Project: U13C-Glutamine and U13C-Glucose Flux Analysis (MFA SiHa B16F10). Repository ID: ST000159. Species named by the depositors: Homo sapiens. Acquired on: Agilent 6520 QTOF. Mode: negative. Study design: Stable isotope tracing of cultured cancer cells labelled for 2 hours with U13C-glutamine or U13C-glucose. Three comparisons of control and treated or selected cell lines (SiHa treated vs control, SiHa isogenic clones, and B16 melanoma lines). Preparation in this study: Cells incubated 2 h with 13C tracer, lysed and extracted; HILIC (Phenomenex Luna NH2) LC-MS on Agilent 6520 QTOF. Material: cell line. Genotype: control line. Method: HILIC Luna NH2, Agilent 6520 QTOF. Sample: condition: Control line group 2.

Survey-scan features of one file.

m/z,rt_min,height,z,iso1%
684.787,26.40,1.4e3,-,-
176.977,26.40,1.2e3,-,-
699.789,26.41,1.5e3,-,-
538.805,26.41,1.3e3,-,-
313.902,26.41,1.1e3,-,-
698.756,26.43,1.3e3,-,-
373.869,26.43,1.2e3,-,-
434.969,26.43,1.0e3,-,-
176.929,26.45,2.4e3,-,-
413.826,26.46,4.1e3,-,-
613.786,26.48,1.8e3,-,-
561.815,26.48,1.3e3,-,-
459.830,26.50,1.6e3,-,-
350.910,26.50,1.2e3,-,-
778.774,26.50,1.1e3,-,-
264.007,26.51,1.6e3,-,-
690.763,26.51,1.3e3,-,-
598.818,26.51,1.3e3,-,-
438.880,26.51,1.1e3,-,-
350.863,26.53,1.5e3,-,-
254.906,26.55,3.3e3,-,-
837.746,26.55,1.0e3,-,-
374.851,26.56,1.9e3,1,39
516.813,26.56,1.8e3,-,-
400.862,26.56,1.8e3,-,-
717.760,26.56,1.1e3,-,-
416.873,26.58,4.0e3,1,31
332.884,26.58,2.2e3,-,-
254.953,26.58,1.6e3,-,-
195.032,26.58,1.4e3,-,-
285.095,26.58,1.2e3,-,-
698.763,26.58,1.0e3,-,-
630.794,26.60,1.9e3,-,-
195.935,26.61,1.1e3,-,-
612.785,26.63,3.2e3,-,-
554.816,26.63,2.3e3,-,-
260.920,26.66,2.9e3,-,-
551.815,26.66,1.7e3,-,-
198.954,26.66,1.1e3,-,-
708.775,26.68,1.4e3,1,57
726.786,26.68,1.3e3,-,-
734.769,26.70,2.7e3,-,-
459.828,26.70,1.3e3,-,-
134.972,26.70,1.1e3,-,-
614.784,26.71,1.4e3,-,-
598.821,26.73,1.0e3,-,-
318.147,26.75,1.3e3,-,-
492.801,26.76,1.9e3,-,-
628.747,26.76,1.2e3,-,-
276.880,26.78,2.4e3,-,-
276.929,26.78,1.8e3,-,-
350.859,26.78,1.2e3,-,-
254.957,26.78,1.2e3,-,-
514.946,26.78,1.2e3,-,-
198.955,26.78,1.1e3,-,-
296.886,26.80,1.1e3,-,-
175.958,26.81,1.6e3,-,-
431.835,26.83,2.6e3,-,-
390.963,26.83,1.1e3,-,-
432.834,26.85,2.3e3,1,38
275.881,26.86,2.6e3,-,-
550.768,26.86,2.2e3,-,-
356.994,26.86,1.7e3,-,-
463.273,26.86,1.1e3,-,-
592.328,26.86,1.0e3,-,-
296.882,26.88,1.3e3,-,-
413.872,26.90,2.9e3,-,-
459.308,26.90,1.5e3,-,-
607.371,26.90,1.3e3,-,-
196.906,26.93,3.8e3,-,-
635.360,26.93,1.3e3,-,-
633.362,26.93,1.1e3,-,-
476.288,26.95,1.0e3,-,-
334.145,26.96,1.0e3,-,-
461.288,26.98,1.8e3,-,-
268.155,26.98,1.8e3,-,-
390.966,26.98,1.5e3,-,-
332.882,26.98,1.2e3,-,-
625.355,26.98,1.1e3,-,-
285.047,27.00,2.7e3,-,-
489.291,27.00,1.3e3,-,-
402.196,27.00,1.1e3,-,-
361.193,27.01,1.2e3,-,-
783.422,27.01,1.1e3,1,77
176.928,27.03,1.8e3,-,-
617.357,27.03,1.6e3,-,-
649.349,27.03,1.1e3,-,-
683.367,27.03,1.0e3,-,-
345.017,27.05,1.6e3,-,-
196.994,27.05,1.4e3,-,-
157.123,27.05,1.2e3,-,-
293.176,27.06,2.2e3,-,-
460.294,27.06,1.4e3,-,-
685.369,27.06,1.3e3,1,60
423.273,27.06,1.3e3,-,-
659.360,27.06,1.1e3,-,-
637.351,27.06,1.0e3,-,-
312.987,27.08,3.4e3,-,-
473.290,27.08,1.8e3,-,-
418.248,27.08,1.5e3,-,-
669.372,27.08,1.1e3,-,-
657.347,27.08,1.1e3,-,-
404.231,27.10,1.4e3,-,-
491.297,27.10,1.3e3,-,-
673.365,27.10,1.2e3,1,66
715.381,27.10,1.2e3,1,70
449.289,27.11,3.2e3,-,-
607.381,27.11,2.5e3,-,-
645.355,27.11,1.3e3,-,-
462.281,27.11,1.3e3,-,-
701.380,27.13,1.5e3,1,52
463.276,27.13,1.2e3,-,-
253.021,27.15,3.0e3,-,-
432.263,27.15,2.4e3,-,-
493.313,27.15,1.3e3,-,-
574.318,27.15,1.0e3,-,-
345.013,27.16,1.8e3,-,-
176.930,27.16,1.7e3,-,-
448.268,27.16,1.7e3,-,-
390.248,27.16,1.4e3,-,-
673.370,27.16,1.2e3,-,-
483.302,27.16,1.2e3,-,-
474.289,27.16,1.1e3,-,-
477.291,27.16,1.1e3,-,-
434.293,27.18,1.4e3,-,-
446.278,27.18,1.2e3,-,-
349.075,27.20,2.5e3,-,-
427.001,27.20,2.1e3,-,-
643.363,27.20,2.1e3,-,-
315.254,27.20,2.0e3,-,-
699.388,27.20,1.9e3,1,60
408.991,27.20,1.8e3,-,-
609.355,27.20,1.2e3,-,-
687.375,27.20,1.0e3,-,-
236.176,27.21,3.5e3,-,-
174.059,27.21,3.3e3,-,-
349.025,27.21,2.8e3,-,-
475.302,27.21,2.5e3,-,-
489.284,27.21,1.4e3,-,-
460.299,27.21,1.1e3,-,-
735.367,27.21,1.0e3,-,-
463.280,27.23,1.6e3,-,-
380.974,27.23,1.3e3,-,-
330.994,27.25,2.1e3,-,-
450.288,27.25,1.2e3,-,-
416.269,27.26,3.5e3,1,39
272.883,27.26,1.5e3,-,-
211.211,27.26,1.2e3,-,-
363.205,27.26,1.0e3,-,-
461.290,27.28,2.4e3,-,-
325.031,27.28,1.9e3,-,-
430.973,27.28,1.7e3,-,-
435.279,27.28,1.6e3,-,-
196.996,27.28,1.3e3,-,-
591.335,27.28,1.3e3,-,-
217.104,27.28,1.1e3,-,-
199.170,27.30,1.9e3,-,-
476.305,27.30,1.2e3,-,-
195.029,27.31,1.8e3,-,-
380.978,27.31,1.4e3,-,-
446.272,27.31,1.0e3,-,-
459.307,27.33,2.5e3,-,-
494.969,27.33,1.5e3,-,-
491.301,27.33,1.1e3,-,-
457.290,27.33,1.0e3,-,-
297.154,27.35,1.8e3,-,-
519.329,27.35,1.5e3,-,-
241.218,27.35,1.4e3,-,-
239.062,27.35,1.1e3,-,-
462.288,27.35,1.1e3,-,-
447.275,27.36,2.8e3,-,-
581.363,27.36,1.6e3,-,-
390.250,27.36,1.6e3,-,-
361.189,27.36,1.6e3,-,-
304.171,27.36,1.5e3,-,-
176.928,27.36,1.4e3,-,-
235.111,27.36,1.4e3,-,-
347.211,27.36,1.3e3,-,-
433.293,27.38,3.9e3,1,32
701.389,27.38,1.1e3,-,-
247.051,27.38,1.1e3,-,-
517.093,27.40,2.0e3,1,40
279.163,27.40,1.7e3,-,-
233.041,27.40,1.5e3,-,-
673.374,27.40,1.3e3,1,58
404.232,27.41,1.8e3,-,-
150.936,27.41,1.2e3,-,-
281.249,27.43,1.2e3,-,-
295.157,27.43,1.2e3,-,-
473.289,27.45,1.8e3,-,-
440.114,27.45,1.3e3,-,-
434.284,27.45,1.1e3,-,-
423.039,27.45,1.0e3,-,-
489.291,27.48,1.1e3,-,-
192.069,27.50,1.9e3,-,-
347.106,27.50,1.4e3,-,-
483.298,27.50,1.1e3,-,-
493.313,27.50,1.1e3,-,-
175.956,27.51,1.2e3,-,-
477.286,27.53,1.1e3,-,-
